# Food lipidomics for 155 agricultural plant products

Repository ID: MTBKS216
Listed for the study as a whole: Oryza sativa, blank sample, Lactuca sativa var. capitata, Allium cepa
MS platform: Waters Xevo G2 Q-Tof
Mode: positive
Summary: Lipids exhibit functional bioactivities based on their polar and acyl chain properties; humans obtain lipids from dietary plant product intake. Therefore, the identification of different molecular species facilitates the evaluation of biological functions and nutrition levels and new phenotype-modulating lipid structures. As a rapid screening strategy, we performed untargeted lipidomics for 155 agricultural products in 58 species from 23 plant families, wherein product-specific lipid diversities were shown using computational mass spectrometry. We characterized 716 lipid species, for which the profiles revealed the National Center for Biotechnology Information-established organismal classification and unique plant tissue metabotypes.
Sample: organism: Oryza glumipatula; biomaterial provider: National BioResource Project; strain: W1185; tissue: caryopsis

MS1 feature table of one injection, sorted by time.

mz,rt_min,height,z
151.099,12.04,9.2e2,-
157.089,12.04,8.4e2,-
211.130,12.04,7.7e2,-
902.812,12.04,7.1e2,1
449.334,12.04,9.7e2,-
207.153,12.04,7.7e2,-
155.107,12.04,6.5e2,-
251.185,12.05,1.7e3,-
183.104,12.05,7.6e2,-
188.961,12.06,1.3e3,-
102.091,12.06,8.2e2,-
150.028,12.06,7.8e2,-
1042.962,12.06,1.6e3,-
205.085,12.06,7.1e2,-
171.148,12.07,1.4e3,-
1084.994,12.07,8.4e2,-
199.171,12.07,7.1e2,-
195.121,12.07,9.2e2,-
195.104,12.07,8.2e2,-
428.384,12.07,6.0e2,-
157.083,12.08,9.4e2,-
1021.922,12.08,7.0e2,-
190.958,12.08,1.4e3,-
1043.977,12.08,1.4e3,1
171.154,12.08,1.1e3,-
444.403,12.08,9.6e2,1
1195.120,12.09,8.2e2,-
420.333,12.09,7.3e2,-
399.346,12.09,1.9e3,-
171.134,12.09,8.5e2,-
129.103,12.10,1.8e3,-
1042.966,12.10,1.6e3,-
188.958,12.10,1.3e3,-
205.089,12.10,7.5e2,-
211.128,12.12,7.2e2,-
274.160,12.12,8.6e2,-
185.118,12.12,6.7e2,-
293.171,12.13,6.1e2,-
227.128,12.13,1.1e3,-
371.314,12.14,1.4e3,-
193.143,12.14,1.2e3,-
169.087,12.14,1.1e3,-
413.263,12.14,8.9e2,-
167.110,12.15,8.7e2,-
114.093,12.16,7.1e2,-
181.125,12.16,7.1e2,-
822.755,12.16,6.8e2,-
251.183,12.16,1.8e3,-
209.116,12.16,6.0e2,-
170.124,12.17,1.5e3,-
151.096,12.18,1.3e3,-
399.350,12.18,1.2e3,-
157.084,12.18,6.3e2,-
309.230,12.18,9.1e2,-
171.150,12.18,1.1e3,-
414.269,12.19,8.5e2,-
244.150,12.19,6.2e2,-
420.325,12.19,1.2e3,-
167.104,12.19,9.4e2,-
155.110,12.19,6.5e2,-
427.380,12.20,1.9e3,-
207.164,12.20,6.9e2,-
229.147,12.20,6.5e2,-
237.172,12.20,6.0e2,-
130.158,12.20,8.5e2,-
101.059,12.20,6.0e2,-
183.102,12.21,1.3e3,-
195.125,12.21,7.6e2,-
267.153,12.21,6.7e2,-
157.088,12.21,6.5e2,-
185.116,12.22,9.6e2,-
111.081,12.22,8.0e2,-
519.295,12.22,6.6e2,-
169.083,12.23,9.9e2,-
444.400,12.24,1.4e3,-
123.082,12.24,6.7e2,-
420.316,12.25,1.6e3,-
441.297,12.25,6.5e2,-
444.414,12.25,9.1e2,-
207.159,12.25,7.8e2,-
211.135,12.26,9.0e2,-
1030.959,12.26,6.5e2,-
399.343,12.26,9.3e2,-
155.109,12.26,7.7e2,-
156.114,12.26,6.1e2,-
237.170,12.27,6.5e2,-
399.347,12.28,1.7e3,-
449.339,12.28,8.6e2,-
227.124,12.28,1.2e3,-
246.171,12.29,6.0e2,-
193.146,12.29,1.1e3,-
171.138,12.30,9.1e2,-
199.167,12.30,7.8e2,-
251.186,12.30,1.7e3,-
190.958,12.30,1.3e3,-
428.385,12.33,6.7e2,-
251.186,12.33,1.9e3,-
193.141,12.33,1.0e3,-
155.104,12.34,8.0e2,-
477.369,12.34,9.0e2,-
205.088,12.34,8.3e2,-
1031.966,12.35,9.6e2,-
441.294,12.35,6.1e2,-
399.339,12.35,1.6e3,1
237.167,12.35,7.2e2,-
117.090,12.35,7.1e2,-
171.102,12.35,6.3e2,-
309.224,12.36,7.2e2,-
211.131,12.36,7.8e2,-
213.113,12.36,7.3e2,-
902.802,12.36,7.3e2,-
211.095,12.36,6.6e2,-
420.323,12.37,1.5e3,-
229.201,12.37,6.1e2,-
125.094,12.38,9.4e2,-
413.266,12.38,1.1e3,-
227.129,12.39,1.3e3,-
169.125,12.39,7.2e2,-
449.334,12.39,8.7e2,-
171.154,12.40,1.0e3,-
155.102,12.40,6.1e2,-
155.108,12.40,6.5e2,-
428.385,12.41,6.4e2,-
225.108,12.41,6.0e2,-
253.177,12.41,6.6e2,-
279.161,12.41,1.8e3,-
338.341,12.41,7.0e2,-
101.061,12.42,7.2e2,-
258.167,12.43,6.0e2,-
151.098,12.44,8.6e2,-
211.135,12.44,8.4e2,-
244.190,12.44,8.7e2,-
123.081,12.44,6.0e2,-
420.318,12.44,1.4e3,-
195.127,12.44,7.4e2,-
255.160,12.45,7.6e2,-
393.294,12.45,6.0e2,-
165.090,12.45,6.5e2,-
185.116,12.46,6.4e2,-
293.186,12.46,6.0e2,-
399.347,12.46,1.5e3,-
371.320,12.46,8.0e2,-
121.127,12.47,1.6e3,-
371.307,12.47,9.6e2,-
329.001,12.47,8.2e2,-
226.182,12.47,7.1e2,-
251.186,12.48,1.8e3,-
157.088,12.49,6.3e2,-
1018.977,12.49,8.0e2,-
207.159,12.49,7.1e2,-
413.264,12.49,6.2e2,-
171.150,12.50,1.4e3,-
310.231,12.50,8.6e2,-
309.230,12.50,6.4e2,-
155.109,12.50,6.3e2,-
279.167,12.50,1.3e3,-
237.175,12.50,7.8e2,-
156.112,12.50,6.0e2,-
101.060,12.51,6.3e2,-
205.086,12.51,6.8e2,-
449.340,12.52,1.1e3,-
151.097,12.52,1.0e3,-
371.314,12.52,8.2e2,-
384.344,12.53,6.0e2,-
519.293,12.54,9.6e2,-
444.397,12.54,7.2e2,-
209.119,12.54,6.2e2,-
227.130,12.55,1.2e3,-
295.192,12.55,9.1e2,-
444.406,12.55,8.8e2,-
211.134,12.55,7.8e2,-
213.113,12.55,6.7e2,-
1018.983,12.55,1.8e3,-
169.085,12.55,7.4e2,-
155.110,12.55,6.7e2,-
253.142,12.55,6.1e2,-
293.197,12.56,6.0e2,-
102.090,12.56,8.9e2,-
449.331,12.56,6.5e2,-
393.287,12.56,6.3e2,-
420.320,12.57,1.6e3,-
193.144,12.57,1.4e3,-
876.800,12.57,6.3e2,-
1019.972,12.58,1.6e3,-
450.334,12.58,7.6e2,-
237.172,12.58,6.8e2,-
300.180,12.59,7.8e2,-
155.105,12.59,7.7e2,-
229.141,12.59,1.0e3,-
251.188,12.60,1.7e3,-
1044.969,12.60,7.4e2,-
198.162,12.60,6.5e2,-
226.183,12.60,6.3e2,-
211.131,12.60,8.5e2,-
478.363,12.60,8.4e2,-
1020.951,12.60,7.6e2,-
185.117,12.61,8.8e2,-
260.156,12.61,8.3e2,-
413.267,12.61,1.0e3,1
1044.988,12.62,7.5e2,-
246.174,12.62,7.0e2,-
225.109,12.62,6.1e2,-
111.093,12.62,9.0e2,-
428.381,12.62,8.1e2,-
207.159,12.62,7.7e2,-
195.131,12.62,7.3e2,-
283.156,12.62,6.4e2,-
197.125,12.62,6.2e2,-
230.142,12.63,6.3e2,-
384.352,12.64,8.2e2,-
251.187,12.65,1.9e3,-
399.344,12.65,1.2e3,-
420.318,12.65,1.2e3,-
309.226,12.65,8.0e2,-
450.349,12.65,7.8e2,-
237.170,12.65,7.5e2,-
227.200,12.65,6.5e2,-
260.151,12.65,6.1e2,-
239.133,12.67,7.4e2,-
293.196,12.67,1.1e3,-
400.349,12.68,6.2e2,-
371.322,12.70,6.2e2,-
441.306,12.70,6.1e2,-
195.122,12.70,7.0e2,-
167.108,12.70,8.4e2,-
205.087,12.70,7.3e2,-
246.172,12.71,8.2e2,-
413.268,12.71,9.9e2,-
141.092,12.71,6.7e2,-
171.105,12.72,6.7e2,-
253.145,12.72,6.4e2,-
103.113,12.73,8.5e2,-
139.045,12.73,7.1e2,-
185.121,12.74,7.9e2,-
127.075,12.74,6.5e2,-
213.114,12.74,9.4e2,-
444.395,12.74,6.1e2,-
449.341,12.74,8.6e2,-
188.953,12.74,8.1e2,-
211.132,12.75,1.1e3,-
201.113,12.75,7.3e2,-
274.173,12.75,6.2e2,-
413.261,12.75,6.1e2,-
427.384,12.75,7.0e2,-
237.181,12.75,6.6e2,-
251.186,12.76,1.6e3,-
171.152,12.76,1.3e3,-
269.139,12.76,6.1e2,-
193.149,12.76,8.5e2,-
371.322,12.76,7.3e2,-
187.124,12.77,6.8e2,-
123.082,12.77,7.6e2,-
399.348,12.77,6.8e2,-
190.958,12.77,1.4e3,-
246.136,12.77,6.1e2,-
157.087,12.78,9.2e2,-
260.146,12.78,8.2e2,-
209.117,12.78,8.7e2,-
195.124,12.78,8.2e2,-
171.103,12.78,6.9e2,-
225.111,12.79,1.0e3,-
239.125,12.79,7.2e2,-
171.143,12.80,1.1e3,-
193.145,12.81,1.2e3,-
167.106,12.81,9.8e2,-
125.103,12.81,6.7e2,-
244.164,12.81,6.6e2,-
241.142,12.81,6.4e2,-
419.308,12.81,1.0e3,-
139.078,12.81,9.0e2,-
163.130,12.81,6.7e2,-
111.083,12.82,1.2e3,-
201.107,12.82,9.5e2,-
267.151,12.82,8.6e2,-
115.077,12.82,6.0e2,-
101.059,12.83,7.2e2,-
223.132,12.83,8.2e2,-
392.296,12.83,7.2e2,-
182.192,12.84,7.5e2,-
215.027,12.84,7.0e2,-
183.107,12.84,1.2e3,-
201.115,12.84,7.7e2,-
288.184,12.84,6.9e2,-
213.150,12.84,6.8e2,-
407.041,12.84,1.7e3,-
229.145,12.84,1.0e3,-
185.121,12.84,8.1e2,-
467.803,12.84,6.4e2,-
272.155,12.84,5.9e2,-
129.103,12.85,1.6e3,-
190.963,12.85,1.4e3,-
183.102,12.85,1.4e3,-
587.917,12.85,9.4e2,-
274.165,12.85,6.8e2,-
392.284,12.85,6.6e2,-
153.093,12.85,6.3e2,-
271.194,12.85,6.1e2,-
260.150,12.86,1.3e3,-
245.138,12.86,7.3e2,-
241.140,12.86,8.5e2,-
251.126,12.86,7.5e2,-
513.850,12.87,1.3e3,-
569.911,12.87,8.9e2,-
484.827,12.87,8.7e2,-
239.134,12.87,6.1e2,-
288.179,12.87,1.2e3,-
260.157,12.87,6.6e2,-
481.811,12.87,7.5e2,-
246.171,12.87,6.1e2,-
139.052,12.87,6.1e2,-
279.158,12.88,1.4e3,-
251.188,12.88,1.3e3,-
139.048,12.88,7.6e2,-
130.159,12.88,6.6e2,-
553.891,12.88,6.5e2,-
513.842,12.88,8.9e2,-
556.888,12.89,7.1e2,-
601.931,12.89,6.6e2,-
181.124,12.89,6.2e2,-
279.164,12.89,1.3e3,-
197.118,12.89,7.3e2,-
195.138,12.89,5.9e2,-
119.088,12.90,1.0e3,-
244.156,12.90,7.1e2,-
188.959,12.90,1.9e3,-
139.075,12.90,7.6e2,-
137.093,12.90,6.5e2,-
262.170,12.91,6.5e2,-
269.132,12.91,8.3e2,-
187.098,12.91,6.9e2,-
155.108,12.91,1.3e3,-
253.144,12.92,9.9e2,-
111.079,12.92,5.9e2,-
225.120,12.92,7.1e2,-
237.147,12.92,6.1e2,-
171.149,12.93,1.4e3,-
239.132,12.93,1.0e3,-
243.119,12.93,8.2e2,-
185.122,12.93,6.2e2,-
267.121,12.93,6.6e2,-
195.141,12.94,9.1e2,-
271.159,12.94,7.1e2,-
228.201,12.94,7.8e2,-
137.098,12.94,6.6e2,-
167.107,12.94,7.3e2,-
193.147,12.95,8.3e2,-
225.115,12.95,8.4e2,-
193.121,12.95,6.2e2,-
201.114,12.96,6.2e2,-
156.111,12.96,8.0e2,-
190.959,12.97,1.5e3,-
253.183,12.97,6.7e2,-
179.105,12.97,7.7e2,-
217.110,12.98,7.2e2,-
244.152,12.98,9.7e2,-
279.164,12.98,9.1e2,-
156.079,12.98,7.4e2,-
195.134,12.98,6.4e2,-
246.171,12.98,6.0e2,-
185.118,12.99,6.8e2,-
181.126,12.99,6.2e2,-
269.134,12.99,8.4e2,-
171.102,12.99,7.7e2,-
229.144,13.00,1.2e3,-
251.183,13.00,9.7e2,-
290.191,13.00,9.6e2,-
267.120,13.00,7.4e2,-
237.147,13.00,7.1e2,-
155.108,13.01,1.1e3,-
205.083,13.01,6.1e2,-
244.156,13.01,9.4e2,-
211.099,13.01,9.3e2,-
253.144,13.02,1.0e3,-
211.096,13.03,7.6e2,-
288.179,13.03,7.3e2,-
271.155,13.03,8.2e2,-
139.049,13.03,8.2e2,-
228.134,13.03,6.5e2,-
209.117,13.04,1.3e3,-
115.077,13.04,7.1e2,-
245.143,13.04,6.0e2,-
255.161,13.04,9.7e2,-
130.162,13.04,6.5e2,-
121.125,13.05,1.5e3,-
187.099,13.05,7.2e2,-
157.087,13.05,1.2e3,-
149.024,13.05,8.8e2,-
215.128,13.05,7.4e2,-
111.083,13.05,6.2e2,-
267.157,13.06,7.3e2,-
253.147,13.06,9.1e2,-
195.119,13.06,8.1e2,-
391.284,13.06,6.2e2,-
318.192,13.06,6.1e2,-
129.107,13.07,7.4e2,-
195.126,13.07,6.6e2,-
273.180,13.07,6.4e2,-
241.148,13.07,6.2e2,-
239.132,13.07,1.2e3,-
229.142,13.07,1.1e3,-
